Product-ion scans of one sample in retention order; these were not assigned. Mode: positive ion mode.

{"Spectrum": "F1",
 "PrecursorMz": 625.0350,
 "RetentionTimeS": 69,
 "mz": [331.9492,353.9551,393.9709,413.9803,415.9731,455.9841,475.9917,477.9895,478.9906,540.0068,541.0041,558.0184,622.0303,623.0326],
 "intensity": [2,2,4,3,3,4,4,9,2,19,3,4,100,27]}

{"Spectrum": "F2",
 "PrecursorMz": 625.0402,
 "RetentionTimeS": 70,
 "mz": [289.9446,331.9554,393.9693,413.9733,415.9723,455.9874,475.9940,477.9874,478.9808,540.0079,541.0103,558.0189,622.0294,623.0329],
 "intensity": [2,2,4,2,2,3,4,6,2,13,2,5,100,25]}

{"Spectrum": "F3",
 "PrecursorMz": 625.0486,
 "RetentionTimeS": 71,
 "mz": [289.9415,331.9534,393.9686,413.9780,415.9733,455.9819,475.9968,477.9888,478.9847,540.0054,541.0059,558.0160,622.0281,623.0334],
 "intensity": [1,1,3,2,2,3,4,7,1,13,3,4,100,27]}

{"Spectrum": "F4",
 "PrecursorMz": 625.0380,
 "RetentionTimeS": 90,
 "mz": [331.9551,351.9589,393.9721,395.9661,413.9780,415.9704,455.9896,475.9988,477.9908,540.0060,541.0071,558.0209,622.0305,623.0312],
 "intensity": [2,1,3,1,2,2,3,4,5,14,3,5,100,28]}

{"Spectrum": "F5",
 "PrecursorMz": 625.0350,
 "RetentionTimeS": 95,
 "mz": [289.9413,331.9491,351.9608,393.9694,413.9799,415.9737,455.9871,475.9913,477.9888,540.0071,541.0082,558.0148,622.0298,623.0319],
 "intensity": [1,1,1,3,2,3,4,3,5,15,2,4,100,27]}

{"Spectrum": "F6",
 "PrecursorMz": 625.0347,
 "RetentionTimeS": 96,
 "mz": [331.9536,351.9600,393.9694,413.9786,415.9729,455.9839,475.9939,477.9873,540.0056,541.0094,558.0144,559.0168,622.0292,623.0317],
 "intensity": [3,2,3,2,2,3,3,6,13,2,3,1,100,24]}

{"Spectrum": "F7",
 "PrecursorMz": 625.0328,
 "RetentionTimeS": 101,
 "mz": [289.9429,331.9537,351.9603,393.9693,413.9771,415.9749,455.9877,475.9952,477.9888,540.0070,541.0095,558.0162,622.0286,623.0320],
 "intensity": [1,2,2,4,2,3,4,3,8,17,4,5,100,26]}

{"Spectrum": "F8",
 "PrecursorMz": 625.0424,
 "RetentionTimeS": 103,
 "mz": [289.9400,331.9516,351.9605,393.9687,413.9778,415.9702,455.9859,475.9969,477.9888,540.0065,541.0112,558.0172,622.0280,623.0323],
 "intensity": [1,3,2,4,3,2,3,5,7,17,3,6,100,23]}

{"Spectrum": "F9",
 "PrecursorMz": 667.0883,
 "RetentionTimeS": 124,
 "mz": [136.0659,360.3315,540.0154,602.0212,622.0297,623.0264,623.9744],
 "intensity": [4,4,13,4,100,14,4]}

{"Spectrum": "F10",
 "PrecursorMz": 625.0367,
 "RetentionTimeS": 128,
 "mz": [289.9447,331.9560,393.9728,413.9760,415.9754,455.9871,475.9961,477.9933,540.0080,541.0092,558.0182,559.0162,622.0310,623.0325],
 "intensity": [2,2,5,2,2,4,4,7,17,4,5,1,100,25]}

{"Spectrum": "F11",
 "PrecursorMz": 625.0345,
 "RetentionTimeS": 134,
 "mz": [289.9416,331.9557,351.9597,393.9702,413.9739,415.9736,455.9925,475.9935,477.9906,540.0092,541.0061,558.0225,622.0303,623.0326],
 "intensity": [2,3,2,4,3,3,4,5,10,17,4,6,100,25]}

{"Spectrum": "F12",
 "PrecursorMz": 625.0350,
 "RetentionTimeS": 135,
 "mz": [331.9535,351.9604,393.9708,413.9779,415.9760,455.9859,475.9911,477.9880,540.0043,541.0107,558.0170,622.0293,622.9570,623.0328],
 "intensity": [2,1,4,2,2,3,3,6,14,2,4,100,1,26]}

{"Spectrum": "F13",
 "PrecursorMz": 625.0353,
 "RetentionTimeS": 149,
 "mz": [291.9361,331.9565,351.9611,393.9693,413.9781,415.9706,455.9829,475.9928,477.9917,540.0046,541.0034,558.0162,622.0290,623.0321],
 "intensity": [1,2,2,3,1,2,2,3,8,16,3,6,100,30]}

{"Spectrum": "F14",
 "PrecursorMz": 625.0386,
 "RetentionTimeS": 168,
 "mz": [289.9397,331.9539,393.9700,413.9785,415.9724,455.9849,475.9921,477.9906,540.0070,541.0097,558.0184,621.8765,622.0296,623.0327],
 "intensity": [1,2,3,3,2,3,3,5,13,3,4,1,100,27]}

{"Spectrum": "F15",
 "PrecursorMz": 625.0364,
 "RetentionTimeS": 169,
 "mz": [331.9560,351.9603,393.9691,413.9751,415.9786,455.9878,457.9881,475.9921,477.9910,540.0082,541.0043,558.0143,622.0299,623.0323],
 "intensity": [3,1,3,3,3,4,1,4,8,17,2,6,100,25]}

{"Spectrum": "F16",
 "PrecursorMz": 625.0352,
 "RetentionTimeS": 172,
 "mz": [331.9534,393.9698,413.9781,415.9703,455.9881,475.9927,477.9892,478.9798,540.0041,541.0046,558.0182,559.0193,622.0292,623.0327],
 "intensity": [2,4,2,2,4,3,5,1,13,3,4,1,100,23]}

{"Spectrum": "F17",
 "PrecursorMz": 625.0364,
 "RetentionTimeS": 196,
 "mz": [269.9380,331.9539,393.9710,413.9760,415.9705,455.9912,457.9831,475.9935,477.9896,540.0063,541.0126,558.0150,622.0289,623.0331],
 "intensity": [1,1,3,2,3,2,1,2,6,13,3,5,100,26]}

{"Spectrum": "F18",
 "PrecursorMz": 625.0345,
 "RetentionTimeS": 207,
 "mz": [331.9472,351.9549,393.9750,413.9752,415.9696,455.9909,475.9921,477.9855,478.9895,540.0078,541.0113,558.0165,622.0289,623.0317],
 "intensity": [1,1,3,2,2,3,3,6,1,13,3,4,100,24]}

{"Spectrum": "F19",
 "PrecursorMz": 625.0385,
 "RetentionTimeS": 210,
 "mz": [289.9433,331.9538,393.9710,413.9757,415.9713,455.9903,475.9949,477.9873,478.9889,540.0073,541.0146,558.0206,622.0292,623.0334],
 "intensity": [2,2,4,3,3,4,5,7,2,17,3,5,100,24]}

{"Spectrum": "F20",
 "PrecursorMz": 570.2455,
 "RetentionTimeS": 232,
 "mz": [212.0962,226.1600,388.2816,429.2651,430.2012,497.2553,500.2380,519.2814,534.2144,536.2874,542.2137,554.2745,570.2448],
 "intensity": [4,4,3,4,3,3,3,4,4,3,4,13,100]}

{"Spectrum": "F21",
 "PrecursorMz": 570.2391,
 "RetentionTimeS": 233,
 "mz": [144.0657,148.0046,167.0912,188.1597,197.1279,210.1233,211.1463,337.1773,388.0458,411.2487,534.2303,552.2319,553.2245,570.2457],
 "intensity": [3,11,3,4,3,3,4,3,3,5,4,9,11,100]}

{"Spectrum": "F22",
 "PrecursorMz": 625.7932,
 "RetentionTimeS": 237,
 "mz": [308.0898,455.9771,539.9968,541.0156,550.2082,568.2081,569.2045,570.7182,586.2203,602.0289,621.9449,622.0335,623.0358,624.0373],
 "intensity": [1,1,2,2,1,3,2,1,1,1,2,55,100,17]}

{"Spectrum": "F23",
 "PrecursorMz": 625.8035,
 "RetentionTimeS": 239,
 "mz": [179.0506,201.1333,217.0750,388.1244,457.9832,477.9946,528.6723,540.0045,541.0034,558.0383,622.0276,623.0302,623.9667,624.0344],
 "intensity": [1,1,1,1,1,2,1,5,2,1,60,100,3,18]}

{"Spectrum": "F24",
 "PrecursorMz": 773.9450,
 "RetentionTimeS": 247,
 "mz": [126.0212,337.2509,355.2621,462.2664,463.2688,464.2660,480.2764,481.2796,482.2779,483.2788,498.2870,499.2890,516.2982,517.3018],
 "intensity": [3,3,2,18,6,2,100,30,8,2,17,5,12,3]}

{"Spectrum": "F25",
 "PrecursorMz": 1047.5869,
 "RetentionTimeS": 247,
 "mz": [462.2669,463.2685,480.2751,481.2805,482.2761,494.2565,496.2724,498.2846,514.2889,516.3038,517.3037,538.2842,539.2888,1031.6068],
 "intensity": [27,8,100,29,12,5,7,13,7,13,7,15,5,5]}

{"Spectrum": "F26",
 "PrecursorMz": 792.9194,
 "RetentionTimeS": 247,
 "mz": [301.1245,319.2363,337.2640,338.2588,355.2479,462.2647,463.2705,480.1139,480.2754,481.2811,482.2763,496.2620,498.2843,499.2849],
 "intensity": [6,6,8,7,5,45,16,4,100,43,13,4,10,9]}

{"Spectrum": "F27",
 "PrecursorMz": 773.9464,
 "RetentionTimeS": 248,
 "mz": [126.0211,337.2498,355.2604,462.2647,463.2680,464.2662,480.2756,481.2788,482.2771,498.2863,499.2887,500.2886,516.2963,517.2988],
 "intensity": [4,2,2,20,5,2,100,29,8,21,7,2,9,2]}

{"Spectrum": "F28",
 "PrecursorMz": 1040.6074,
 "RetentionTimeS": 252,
 "mz": [462.2673,463.2665,480.2777,481.2773,482.2736,498.2902,499.2930,516.2966,517.3023,538.2795,539.2805,1031.5875,1032.5889,1033.5717],
 "intensity": [12,11,98,28,13,35,16,21,11,28,10,100,49,15]}

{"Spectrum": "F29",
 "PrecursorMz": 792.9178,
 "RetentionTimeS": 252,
 "mz": [126.0211,147.1095,208.0588,223.1454,319.2333,337.2523,462.2657,463.2725,464.2571,480.2739,481.2804,482.2730,498.2903,516.2987],
 "intensity": [10,4,5,4,4,9,50,7,8,100,24,7,13,3]}

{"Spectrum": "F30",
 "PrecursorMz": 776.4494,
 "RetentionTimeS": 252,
 "mz": [126.0224,337.2530,355.2616,462.2671,463.2707,464.2695,480.2775,481.2806,482.2799,498.2874,499.2908,500.2908,516.2979,517.3013],
 "intensity": [5,3,3,20,7,2,100,31,9,23,7,2,7,3]}

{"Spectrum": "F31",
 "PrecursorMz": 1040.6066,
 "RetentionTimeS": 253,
 "mz": [462.2672,480.2782,481.2794,482.2757,498.2862,499.2951,516.2971,517.3083,533.3165,538.2808,539.2808,1031.5865,1032.5890,1033.5919],
 "intensity": [13,100,31,14,34,14,43,13,13,24,15,77,58,15]}

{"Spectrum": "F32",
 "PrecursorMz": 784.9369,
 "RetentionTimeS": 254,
 "mz": [462.2674,463.2740,480.2758,481.2787,482.2745,498.2859,499.2910,516.2975,517.3062,520.2667,533.3268,538.2218,538.2792,539.2788],
 "intensity": [20,6,100,20,12,26,9,17,6,4,8,3,29,11]}

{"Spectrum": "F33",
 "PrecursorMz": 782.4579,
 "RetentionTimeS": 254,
 "mz": [126.0225,462.2684,463.2715,480.2760,481.2762,482.2686,498.2854,499.2915,500.2920,516.2966,520.2628,533.3252,538.2756,539.2842],
 "intensity": [14,23,7,100,34,11,37,9,6,25,5,12,37,7]}

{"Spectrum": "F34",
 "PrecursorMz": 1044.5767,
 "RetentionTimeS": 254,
 "mz": [480.2780,481.2820,482.2889,498.2937,499.2893,516.2937,532.2969,533.3167,538.2747,539.2809,1031.5944,1032.5947,1033.5946,1034.5963],
 "intensity": [100,32,10,32,14,17,15,10,15,9,53,29,21,9]}

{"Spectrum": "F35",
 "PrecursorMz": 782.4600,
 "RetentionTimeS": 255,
 "mz": [337.2581,462.2666,463.2712,478.2505,480.2012,480.2783,481.2800,482.2762,498.2854,499.2881,500.2943,516.3007,533.3210,538.2813],
 "intensity": [5,18,9,4,6,100,26,9,27,4,5,17,6,19]}

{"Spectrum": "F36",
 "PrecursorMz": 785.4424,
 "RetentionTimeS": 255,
 "mz": [462.2665,463.2664,480.2799,481.2791,482.2796,483.2736,498.2846,499.2972,502.2616,516.2990,520.2739,533.3268,538.2813,539.2850],
 "intensity": [25,7,100,40,9,4,28,8,5,27,5,10,46,10]}

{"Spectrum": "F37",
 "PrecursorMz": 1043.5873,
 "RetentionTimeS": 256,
 "mz": [462.2692,480.2744,481.2828,498.2940,499.2988,516.2984,517.2954,532.3002,533.2983,538.2779,539.2779,1031.5974,1032.5896,1033.6058],
 "intensity": [12,100,36,41,13,32,9,29,10,30,12,60,43,29]}

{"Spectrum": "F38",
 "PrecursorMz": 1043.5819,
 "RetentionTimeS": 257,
 "mz": [462.2656,480.2774,481.2778,482.2773,498.2866,499.2947,516.2990,517.2992,532.2932,533.3255,538.2796,1031.5953,1032.5940,1033.5924],
 "intensity": [11,100,41,12,35,14,26,10,46,12,33,52,43,32]}

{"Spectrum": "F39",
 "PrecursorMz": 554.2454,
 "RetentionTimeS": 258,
 "mz": [126.0217,213.1656,288.1280,337.2534,355.2652,462.2640,480.2733,500.2055,518.2271,534.2355,536.2363,537.2335,552.2236,554.2476],
 "intensity": [17,11,5,10,8,19,9,8,24,5,53,20,5,100]}

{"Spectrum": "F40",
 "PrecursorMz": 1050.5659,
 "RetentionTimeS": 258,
 "mz": [462.2603,480.2781,481.2776,482.2729,496.2787,498.2943,516.3000,517.2944,532.2908,533.3118,538.2883,1031.5887,1032.5986,1033.6005],
 "intensity": [23,100,26,21,18,26,26,18,73,29,31,43,39,21]}

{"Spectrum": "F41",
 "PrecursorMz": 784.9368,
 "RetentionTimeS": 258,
 "mz": [462.2654,463.2656,478.2585,480.2777,481.2839,482.2788,498.2858,499.2839,514.2825,516.3011,517.3071,532.3004,538.2800,539.2788],
 "intensity": [30,12,12,100,30,12,45,11,9,12,8,8,41,16]}

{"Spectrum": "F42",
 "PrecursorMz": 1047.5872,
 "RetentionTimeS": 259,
 "mz": [462.2649,478.2597,479.2603,480.2730,481.2809,496.2673,497.2798,498.2832,514.2772,515.2764,516.2956,532.2900,533.3104,536.2689],
 "intensity": [27,92,32,100,37,89,26,27,67,29,17,67,18,17]}

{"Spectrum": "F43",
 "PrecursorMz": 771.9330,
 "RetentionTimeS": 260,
 "mz": [126.0210,462.2685,463.2687,478.2612,480.2763,481.2788,482.2843,496.2722,497.2740,498.2827,499.2909,514.2822,515.2860,516.3018],
 "intensity": [6,25,7,19,100,30,10,57,15,32,9,22,6,11]}

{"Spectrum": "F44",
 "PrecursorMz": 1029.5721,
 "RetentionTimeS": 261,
 "mz": [462.2703,478.2628,480.2769,481.2762,496.2707,497.2757,498.2846,499.2894,514.2864,515.2889,516.3000,1011.5680,1027.5695,1029.5742],
 "intensity": [7,7,50,12,100,21,29,8,40,10,17,9,7,26]}

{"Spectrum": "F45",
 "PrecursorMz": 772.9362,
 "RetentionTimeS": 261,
 "mz": [126.0214,462.2635,463.2678,478.2600,480.2756,481.2793,482.2719,496.2721,497.2749,498.2861,499.2856,514.2773,515.2849,516.2946],
 "intensity": [10,25,12,22,92,34,8,100,35,46,10,17,9,12]}

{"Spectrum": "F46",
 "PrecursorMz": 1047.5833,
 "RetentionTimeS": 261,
 "mz": [462.2659,478.2579,479.2635,480.2723,481.2757,496.2709,497.2772,498.2760,514.2820,515.2818,516.2981,531.3047,532.2913,536.2639],
 "intensity": [16,57,23,40,9,100,40,20,57,21,10,11,33,28]}

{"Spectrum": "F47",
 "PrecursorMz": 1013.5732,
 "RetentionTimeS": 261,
 "mz": [126.0198,462.2684,463.2766,464.2713,480.2800,481.2849,496.2739,497.2771,498.2269,498.2870,499.2940,500.2868,514.2814,516.2901],
 "intensity": [8,22,6,6,45,13,18,9,8,100,32,10,7,7]}

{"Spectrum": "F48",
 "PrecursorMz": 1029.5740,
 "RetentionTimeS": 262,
 "mz": [462.2677,463.2728,478.2603,479.2651,480.2754,481.2797,482.2784,496.2708,497.2755,498.2850,499.2923,514.2809,515.2808,516.3002],
 "intensity": [44,7,18,5,76,24,5,100,29,35,6,21,4,11]}

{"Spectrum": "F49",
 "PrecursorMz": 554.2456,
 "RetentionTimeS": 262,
 "mz": [126.0198,213.0801,462.2640,501.2183,518.2333,519.2260,534.2245,536.1475,536.2318,537.2310,538.2240,552.2236,552.7405,554.2428],
 "intensity": [8,8,10,8,11,12,13,9,72,13,8,57,9,100]}

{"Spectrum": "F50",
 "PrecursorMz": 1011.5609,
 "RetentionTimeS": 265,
 "mz": [126.0203,335.2356,450.2652,460.2515,462.2609,478.2633,479.2676,480.2776,481.2820,496.2715,497.2780,498.2843,499.2849,885.5219],
 "intensity": [6,4,2,5,5,15,4,14,4,100,33,23,4,3]}

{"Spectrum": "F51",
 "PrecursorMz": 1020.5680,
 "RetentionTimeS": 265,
 "mz": [478.2603,480.2701,496.2736,497.2768,498.2037,498.2841,514.2798,516.2818,886.5554,991.5450,992.5309,992.5686,993.5504,1011.5860],
 "intensity": [10,8,100,24,4,28,4,5,4,6,4,4,7,6]}

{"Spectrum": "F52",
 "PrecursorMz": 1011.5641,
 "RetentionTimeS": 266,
 "mz": [126.0237,337.2523,460.2558,462.2642,463.2628,464.2822,478.2666,480.2779,481.2823,496.2730,497.2757,498.2893,499.2928,500.2874],
 "intensity": [18,6,7,20,8,8,12,43,16,100,40,91,26,10]}

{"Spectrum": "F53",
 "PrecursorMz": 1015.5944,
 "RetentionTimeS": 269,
 "mz": [337.2536,462.2676,463.2701,464.2775,465.2868,480.2778,481.2809,482.2854,498.2888,499.2931,500.2935,516.3001,517.3030,1015.5963],
 "intensity": [7,100,31,22,6,76,21,8,66,20,6,31,9,4]}

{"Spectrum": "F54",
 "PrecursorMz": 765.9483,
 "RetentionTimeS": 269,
 "mz": [337.2516,462.2667,463.2693,464.2788,465.2833,480.2769,481.2814,482.2797,498.2875,499.2915,500.2962,516.2991,517.3007,518.2986],
 "intensity": [11,100,28,17,4,72,20,7,67,20,6,42,12,4]}

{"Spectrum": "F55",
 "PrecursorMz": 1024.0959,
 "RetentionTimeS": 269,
 "mz": [462.2662,463.2696,480.2762,481.2839,498.2886,499.2920,500.2909,516.2975,517.3002,518.2973,1015.5939,1016.5963,1017.5969,1018.5919],
 "intensity": [21,6,40,10,91,29,10,100,32,11,70,38,17,6]}

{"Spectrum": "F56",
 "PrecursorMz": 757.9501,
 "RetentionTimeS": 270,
 "mz": [337.2497,462.2644,463.2737,464.2811,465.2890,466.2779,467.2734,480.2797,481.2758,482.2944,498.2837,499.2927,500.2950,516.2996],
 "intensity": [18,94,34,100,22,11,8,57,13,31,45,24,13,26]}

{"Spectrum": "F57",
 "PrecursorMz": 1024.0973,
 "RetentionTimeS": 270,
 "mz": [462.2632,463.2668,480.2765,496.2713,498.2908,499.2912,500.2922,516.3001,517.2976,518.3066,1015.5976,1016.6016,1017.5981,1018.5764],
 "intensity": [15,8,47,7,85,22,11,100,26,12,31,23,10,7]}

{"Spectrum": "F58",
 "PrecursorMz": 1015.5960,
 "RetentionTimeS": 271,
 "mz": [337.2490,338.2466,462.2656,463.2654,464.2744,480.2761,481.2784,482.2735,498.2855,499.2880,500.2903,516.2983,517.3007,518.2950],
 "intensity": [7,4,100,26,14,58,27,7,64,19,6,37,11,6]}

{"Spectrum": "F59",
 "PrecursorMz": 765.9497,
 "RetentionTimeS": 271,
 "mz": [319.2435,337.2517,462.2669,463.2679,464.2811,465.2765,480.2748,481.2799,482.2661,498.2864,499.2910,500.2831,516.2967,517.2986],
 "intensity": [3,16,100,40,14,8,79,22,5,75,23,7,48,12]}

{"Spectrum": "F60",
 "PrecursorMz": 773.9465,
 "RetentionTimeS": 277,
 "mz": [337.2505,462.2661,463.2699,464.2683,480.2765,481.2804,482.2760,498.2873,499.2908,500.2892,501.2871,516.2975,517.3017,518.2985],
 "intensity": [9,100,27,8,70,22,7,67,21,5,2,36,10,4]}

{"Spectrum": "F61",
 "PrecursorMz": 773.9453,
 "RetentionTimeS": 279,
 "mz": [337.2510,338.2570,462.2658,463.2692,464.2684,480.2776,481.2811,482.2766,498.2881,499.2916,500.2903,516.2995,517.3023,518.3026],
 "intensity": [8,2,100,30,8,69,22,6,71,19,7,43,13,4]}

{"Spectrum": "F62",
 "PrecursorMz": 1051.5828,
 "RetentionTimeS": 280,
 "mz": [462.2674,480.2761,481.2949,498.2878,516.2975,517.3018,533.3208,534.2950,534.3268,538.2807,1031.5854,1032.5948,1033.5962,1035.5995],
 "intensity": [30,40,19,55,82,38,54,15,14,46,100,75,31,19]}

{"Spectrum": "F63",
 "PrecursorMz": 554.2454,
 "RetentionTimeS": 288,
 "mz": [148.0050,271.2032,337.2589,395.2561,484.2612,502.2622,516.1993,518.2352,520.2672,536.2382,537.2319,538.2339,552.2153,554.2449],
 "intensity": [11,5,5,7,6,8,4,6,5,18,12,11,5,100]}

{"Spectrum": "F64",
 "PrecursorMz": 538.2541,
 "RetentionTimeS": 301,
 "mz": [148.0036,414.2385,422.3442,423.0851,464.2661,486.2169,486.2701,503.2391,503.2985,504.2674,518.1990,520.2394,536.2354,538.2491],
 "intensity": [11,4,4,4,8,5,7,4,5,8,6,6,6,100]}

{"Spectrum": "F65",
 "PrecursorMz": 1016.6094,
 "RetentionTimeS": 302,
 "mz": [462.2638,464.2793,465.2867,466.2898,480.2717,482.2923,483.2969,484.2783,498.2812,500.3036,501.3044,517.3272,522.2822,999.6047],
 "intensity": [20,100,26,6,18,57,14,6,12,18,9,8,25,6]}

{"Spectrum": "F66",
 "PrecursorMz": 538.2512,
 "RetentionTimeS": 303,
 "mz": [148.0023,200.1503,217.1562,230.1415,249.0993,395.2552,502.2337,520.2381,521.2461,522.2621,529.2366,529.7394,536.2358,538.2522],
 "intensity": [4,5,5,5,4,5,19,27,8,7,4,5,7,100]}

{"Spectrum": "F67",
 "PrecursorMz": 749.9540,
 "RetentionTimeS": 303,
 "mz": [149.1273,201.1614,339.2733,462.2576,464.2829,465.2882,466.2849,467.2851,480.2775,482.2951,483.2966,484.2930,500.3073,501.3079],
 "intensity": [2,1,2,1,100,32,9,3,1,35,11,2,7,2]}

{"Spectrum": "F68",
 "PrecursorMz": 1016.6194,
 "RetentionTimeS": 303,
 "mz": [462.2655,463.2682,464.2843,465.2840,466.2817,480.2711,482.2948,483.2921,484.3007,498.2866,500.3052,517.3271,522.2851,523.2902],
 "intensity": [13,4,100,32,12,10,60,15,5,14,15,11,13,6]}

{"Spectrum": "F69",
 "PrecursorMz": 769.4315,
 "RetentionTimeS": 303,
 "mz": [339.2642,464.1945,464.2820,465.2904,466.2823,467.2885,480.2747,482.2925,483.3004,484.2838,486.2728,500.3066,522.2780,523.2777],
 "intensity": [4,7,100,35,20,6,9,26,9,5,5,9,15,7]}

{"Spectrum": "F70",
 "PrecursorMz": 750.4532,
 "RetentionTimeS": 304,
 "mz": [175.1481,339.2612,462.2749,464.2827,465.2850,466.2814,467.2720,468.2875,482.2458,482.2954,483.2931,484.2986,500.3015,501.3078],
 "intensity": [2,4,4,100,29,7,2,2,3,27,8,3,4,3]}

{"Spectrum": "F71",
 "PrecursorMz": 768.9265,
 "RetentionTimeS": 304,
 "mz": [462.2648,464.2843,465.2772,466.2813,482.2943,483.2925,484.2970,500.3024,502.2333,517.3364,522.2812,523.2918,524.2449,538.2635],
 "intensity": [5,100,18,8,25,6,4,10,4,5,13,11,4,4]}

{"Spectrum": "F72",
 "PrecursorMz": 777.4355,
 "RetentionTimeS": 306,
 "mz": [300.1180,354.1720,464.1946,464.2250,464.2817,465.2863,466.2816,482.3001,500.3093,522.2159,522.2895,523.2902,524.2973,534.2170],
 "intensity": [6,6,6,6,100,24,12,22,11,6,26,5,7,6]}

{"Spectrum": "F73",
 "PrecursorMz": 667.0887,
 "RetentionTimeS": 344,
 "mz": [175.1453,439.3489,560.2621,622.0305,623.0410,624.0184],
 "intensity": [6,6,13,100,10,5]}

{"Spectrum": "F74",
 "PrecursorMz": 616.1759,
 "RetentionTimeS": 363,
 "mz": [141.0224,145.0944,188.0899,229.2016,301.1413,313.1967,392.7242,556.1742,557.1608,558.1735,596.2717,614.1771,616.1720],
 "intensity": [4,4,4,4,4,4,4,10,41,28,4,5,100]}

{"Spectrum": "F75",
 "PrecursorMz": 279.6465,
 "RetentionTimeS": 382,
 "mz": [86.0969,109.1016,112.9901,124.9995,136.9318,146.9905,149.0118,172.9493,180.9524,181.0246,182.0249,184.0713,185.0464,240.0967],
 "intensity": [15,8,6,32,11,7,10,6,7,9,8,100,6,11]}

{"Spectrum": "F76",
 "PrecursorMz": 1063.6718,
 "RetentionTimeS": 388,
 "mz": [104.1065,184.0723,502.3294,520.2655,520.3422,521.3425,522.3467,526.3289,542.3275,543.3265,544.3401,545.3407,647.4433,1063.6718],
 "intensity": [19,11,4,5,99,34,7,4,15,4,100,30,4,41]}

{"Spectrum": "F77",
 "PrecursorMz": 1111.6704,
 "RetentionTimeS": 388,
 "mz": [104.1058,184.0701,520.3463,542.3171,543.3249,544.2783,544.3383,545.3424,566.3190,568.3431,569.3417,590.3194,1109.6482,1111.6851],
 "intensity": [59,9,14,21,11,11,100,27,28,82,26,13,15,40]}

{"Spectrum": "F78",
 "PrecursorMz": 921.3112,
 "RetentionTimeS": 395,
 "mz": [184.0715,211.2049,282.2790,283.2786,300.2881,301.2874,313.2747,336.1549,497.3777],
 "intensity": [8,6,100,23,11,5,5,5,5]}

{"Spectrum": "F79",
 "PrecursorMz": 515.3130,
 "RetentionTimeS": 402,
 "mz": [86.0958,104.0856,104.1075,146.9814,184.0730,240.0980,313.2721,459.2458,460.2555,462.2686,475.2106,478.2570,478.3261,515.3138],
 "intensity": [10,7,99,11,4,4,15,100,6,5,5,6,13,5]}

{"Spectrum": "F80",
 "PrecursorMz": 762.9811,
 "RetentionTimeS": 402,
 "mz": [104.1062,105.1057,184.0723,185.0717,224.1626,515.8544,518.2341,518.3100,519.3303,760.6002],
 "intensity": [15,4,100,10,4,4,4,9,8,12]}

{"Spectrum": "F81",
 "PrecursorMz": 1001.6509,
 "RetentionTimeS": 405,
 "mz": [104.1041,120.0805,170.0500,184.0722,226.1179,405.2747,480.2995,504.3589,518.3120,519.3165,522.3531,523.3541,524.3566,544.3130],
 "intensity": [12,10,4,88,4,4,6,5,5,6,100,18,8,5]}

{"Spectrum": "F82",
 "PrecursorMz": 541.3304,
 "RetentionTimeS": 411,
 "mz": [86.0998,104.0816,104.1066,146.9804,158.9666,184.0707,240.0988,339.2886,352.9772,475.2117,485.2637,486.2721,504.2836,504.3422],
 "intensity": [5,4,100,6,4,7,7,6,4,4,72,5,6,18]}

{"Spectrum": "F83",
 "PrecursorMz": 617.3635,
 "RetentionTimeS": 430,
 "mz": [126.0179,184.0752,393.9663,433.2866,441.3317,457.9653,475.9881,487.2076,540.0175],
 "intensity": [31,67,31,47,100,32,28,27,62]}

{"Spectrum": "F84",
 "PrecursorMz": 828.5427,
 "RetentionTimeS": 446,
 "mz": [86.1053,146.9844,184.0746,185.0818,198.0071,305.9850,317.9716,521.2032,543.1221,769.4786,770.5154],
 "intensity": [4,11,100,14,4,9,4,4,5,12,4]}

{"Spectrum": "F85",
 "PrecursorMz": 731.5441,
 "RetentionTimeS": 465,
 "mz": [86.0939,184.0194,184.0719,185.0788,377.2646,378.2663,575.3738,669.4908],
 "intensity": [5,7,100,10,54,15,5,4]}

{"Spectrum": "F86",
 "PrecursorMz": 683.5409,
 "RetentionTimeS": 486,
 "mz": [184.0724,218.0413,290.0933,351.2383,353.2663,354.2581,355.2784],
 "intensity": [36,5,5,10,100,14,4]}

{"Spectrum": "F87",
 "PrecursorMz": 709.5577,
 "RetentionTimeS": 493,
 "mz": [184.0734,185.0719,186.0758,313.2827,353.2654,354.2237,354.2683,355.2774,377.2566,379.1818,379.2810,380.2864,381.2918,707.4832],
 "intensity": [14,3,2,2,100,2,22,4,1,1,84,20,2,1]}

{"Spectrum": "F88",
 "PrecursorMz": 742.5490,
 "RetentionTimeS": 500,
 "mz": [184.0717,247.2443,265.2524,339.2848,357.2912,380.2826,381.2868,385.2612,413.2189,414.2185,415.2144,601.5228,602.5209,742.5551],
 "intensity": [68,25,90,30,25,44,39,33,100,32,41,84,42,36]}

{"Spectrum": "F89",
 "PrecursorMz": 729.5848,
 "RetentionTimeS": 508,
 "mz": [103.0520,151.1474,184.0723,187.9409,254.2532,362.2816,364.2651,585.5247,586.5298,587.5349],
 "intensity": [5,12,100,4,5,5,8,14,5,8]}

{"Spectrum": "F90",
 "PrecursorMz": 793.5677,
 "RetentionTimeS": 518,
 "mz": [184.0714,185.0802,354.2744,385.2815,621.4924,633.0131,649.5181,650.5195,651.5283,652.5402,782.5884,784.5779,790.5557,791.5546],
 "intensity": [84,5,12,7,5,5,100,63,42,18,18,7,9,8]}

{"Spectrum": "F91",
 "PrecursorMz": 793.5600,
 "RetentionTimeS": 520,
 "mz": [184.0726,185.0775,482.3205,649.5184,650.4512,650.5234,651.5200,652.5645,653.5424,698.5703,745.4815,782.5389,782.5781,790.5287],
 "intensity": [100,11,7,66,6,34,44,9,13,8,7,11,16,7]}

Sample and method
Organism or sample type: Mus musculus
Acquired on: maXis
Preparation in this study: Frozen tissue extracted with methanol-water (7:3), sulfadimethoxine internal standard; reverse phase C18 LC, ESI positive, maXis Impact HD QTOF.
Health: healthy
Treatment: gavage of Taurocholic acid
Extract: methanol-water (7:3)
Material: gall bladder
Background: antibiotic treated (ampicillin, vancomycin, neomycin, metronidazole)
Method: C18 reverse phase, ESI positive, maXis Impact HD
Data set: Antibiotic Mice All Tissue
Keywords: Antibiotics, Bile Acids, Mice tissue
